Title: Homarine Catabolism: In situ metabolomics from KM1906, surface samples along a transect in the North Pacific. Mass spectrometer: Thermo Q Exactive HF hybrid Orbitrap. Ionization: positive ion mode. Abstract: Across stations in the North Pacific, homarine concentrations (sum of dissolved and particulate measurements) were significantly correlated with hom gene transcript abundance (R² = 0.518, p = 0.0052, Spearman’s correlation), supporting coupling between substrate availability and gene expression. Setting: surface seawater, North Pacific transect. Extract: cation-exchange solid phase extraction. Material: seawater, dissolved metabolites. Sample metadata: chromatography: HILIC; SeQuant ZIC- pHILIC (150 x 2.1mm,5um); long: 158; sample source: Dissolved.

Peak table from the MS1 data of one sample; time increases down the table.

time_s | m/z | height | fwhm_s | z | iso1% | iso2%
674 | 188.128 | 1.5e4 | 22 | - | - | -
675 | 322.910 | 5.2e4 | 30 | - | - | -
675 | 89.060 | 1.7e4 | 186 | - | - | -
675 | 194.045 | 1.6e4 | 14 | - | - | -
675 | 129.957 | 1.6e4 | 26 | - | - | -
675 | 122.060 | 1.5e4 | 19 | - | - | -
676 | 216.097 | 3.6e4 | 7 | - | - | -
676 | 232.980 | 1.7e4 | 14 | - | - | -
676 | 186.944 | 1.6e4 | 26 | - | - | -
677 | 239.128 | 1.5e4 | 42 | - | - | -
678 | 334.090 | 1.6e4 | 38 | - | - | -
679 | 374.854 | 1.9e4 | 21 | - | - | -
679 | 147.077 | 7.4e4 | 20 | - | - | -
679 | 316.955 | 2.6e4 | 77 | - | - | -
679 | 340.349 | 1.7e4 | 57 | - | - | -
679 | 261.144 | 1.5e4 | 16 | - | - | -
680 | 179.064 | 2.0e4 | 11 | - | - | -
680 | 392.961 | 1.5e4 | 18 | - | - | -
680 | 537.166 | 1.5e4 | 6 | - | - | -
681 | 294.877 | 2.0e4 | 27 | - | - | -
681 | 112.095 | 1.9e4 | 234 | - | - | -
682 | 130.050 | 4.4e4 | 22 | - | - | -
682 | 282.119 | 1.5e4 | 15 | - | - | -
683 | 353.936 | 2.0e4 | 117 | - | - | -
683 | 217.004 | 1.7e4 | 14 | - | - | -
683 | 356.280 | 1.5e4 | 12 | - | - | -
684 | 206.103 | 5.2e4 | 21 | - | - | -
684 | 161.009 | 3.3e4 | 45 | - | - | -
684 | 133.061 | 2.6e4 | 43 | - | - | -
684 | 84.045 | 1.7e4 | 31 | - | - | -
684 | 73.085 | 1.6e4 | 10 | - | - | -
684 | 101.080 | 1.5e4 | 20 | - | - | -
685 | 204.087 | 2.5e4 | 13 | - | - | -
685 | 396.395 | 1.7e4 | 68 | - | - | -
685 | 107.061 | 1.7e4 | 25 | - | - | -
686 | 146.093 | 7.4e4 | 15 | - | - | -
686 | 156.040 | 2.3e4 | 16 | - | - | -
686 | 155.043 | 2.2e4 | 29 | - | - | -
686 | 171.102 | 1.9e4 | 9 | - | - | -
686 | 436.343 | 1.8e4 | 51 | - | - | -
